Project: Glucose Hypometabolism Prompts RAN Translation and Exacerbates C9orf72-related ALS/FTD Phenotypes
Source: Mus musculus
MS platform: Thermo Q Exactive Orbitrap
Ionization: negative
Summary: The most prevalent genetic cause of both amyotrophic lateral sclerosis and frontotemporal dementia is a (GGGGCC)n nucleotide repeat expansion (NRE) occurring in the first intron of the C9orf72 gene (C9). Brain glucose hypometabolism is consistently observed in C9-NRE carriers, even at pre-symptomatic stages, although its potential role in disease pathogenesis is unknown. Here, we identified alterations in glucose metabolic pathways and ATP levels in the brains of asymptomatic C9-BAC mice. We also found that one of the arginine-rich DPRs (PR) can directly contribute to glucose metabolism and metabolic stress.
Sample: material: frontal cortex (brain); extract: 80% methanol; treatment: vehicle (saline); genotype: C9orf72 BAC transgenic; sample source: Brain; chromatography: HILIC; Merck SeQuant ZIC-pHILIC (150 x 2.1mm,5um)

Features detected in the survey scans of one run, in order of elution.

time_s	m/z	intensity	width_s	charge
799	315.957	8.3e4	25	-
799	221.067	8.1e4	330	-
799	114.999	4.8e4	9	-
799	333.027	2.6e4	15	-
799	519.995	2.2e4	15	-
800	535.037	7.6e4	20	-
800	125.900	7.0e4	23	-
800	156.005	5.0e4	259	-
800	401.030	4.6e4	11	-
800	128.072	2.7e4	19	-
800	110.985	2.5e4	41	-
801	536.069	1.1e5	13	1
801	117.056	6.3e4	325	-
801	152.046	2.3e4	115	-
801	119.069	2.3e4	61	-
803	587.030	5.9e4	15	-
803	100.040	3.7e4	15	-
803	238.985	2.5e4	14	-
803	157.062	2.5e4	36	-
803	139.999	2.4e4	40	-
804	357.071	1.5e5	11	-
804	272.947	9.3e4	16	-
804	115.036	7.6e4	19	-
804	685.006	5.1e4	14	-
804	479.007	2.9e4	8	-
804	172.062	2.7e4	49	-
804	157.014	2.7e4	23	-
804	472.909	2.3e4	10	-
805	133.056	1.2e5	5	-
805	393.044	1.1e5	14	-
805	394.931	1.0e5	14	-
805	166.975	1.0e5	10	-
805	210.008	7.3e4	13	-
805	231.015	4.1e4	6	-
805	212.981	3.3e4	10	-
805	467.044	2.7e4	13	-
805	334.880	2.5e4	17	-
805	188.020	2.4e4	10	-
807	182.997	2.8e5	13	-
807	356.999	2.8e5	13	1
807	392.943	2.4e5	22	1
807	349.054	4.0e4	13	-
807	336.888	2.4e4	22	-
808	313.969	2.6e5	22	-
808	416.966	7.9e4	11	-
808	391.946	5.8e4	19	-
808	196.895	4.0e4	26	-
809	384.957	4.1e4	14	-
809	306.980	2.9e4	18	-
809	127.897	2.7e4	56	-
810	235.992	1.5e5	23	-
810	742.069	5.9e4	13	-
810	316.962	4.7e4	24	-
810	470.920	4.0e4	18	-
812	505.988	1.2e5	23	1
812	257.078	3.7e4	9	-
812	159.103	2.3e4	18	-
813	189.004	1.5e5	11	-
813	297.070	1.0e5	11	-
813	146.010	7.1e4	11	-
813	415.022	5.7e4	11	-
813	395.047	4.8e4	11	-
813	116.983	4.0e4	93	-
813	89.027	3.5e4	10	-
813	236.903	3.5e4	22	-
813	276.086	3.0e4	10	-
813	198.918	2.5e4	51	-
814	373.065	3.1e5	10	1
814	165.019	2.3e5	19	1
814	402.995	1.0e5	12	-
814	127.004	6.4e4	14	-
814	125.900	4.7e4	17	-
814	209.009	3.2e4	27	-
814	195.030	3.2e4	29	-
815	426.889	3.8e4	17	-
815	275.076	2.2e4	5	-
817	254.913	2.2e5	26	-
817	170.997	1.2e5	50	-
817	225.985	8.1e4	13	-
817	259.013	7.7e4	6	-
817	535.118	6.1e4	13	-
817	318.094	5.4e4	13	-
817	390.868	4.3e4	15	-
817	200.057	3.3e4	34	-
817	158.127	2.5e4	101	-
817	442.052	2.4e4	21	-
818	174.017	4.1e4	48	-
818	171.020	3.2e4	53	-
818	194.997	3.1e4	31	-
818	137.987	2.7e4	53	-
818	398.955	2.4e4	8	-
818	492.955	2.4e4	9	-
819	337.000	3.5e5	12	1
819	414.977	9.6e4	12	1
819	519.052	4.3e4	9	-
819	378.981	4.0e4	12	-
819	432.988	3.6e4	10	-
819	318.989	3.4e4	10	-
819	286.033	2.9e4	13	-
819	278.921	2.8e4	46	-
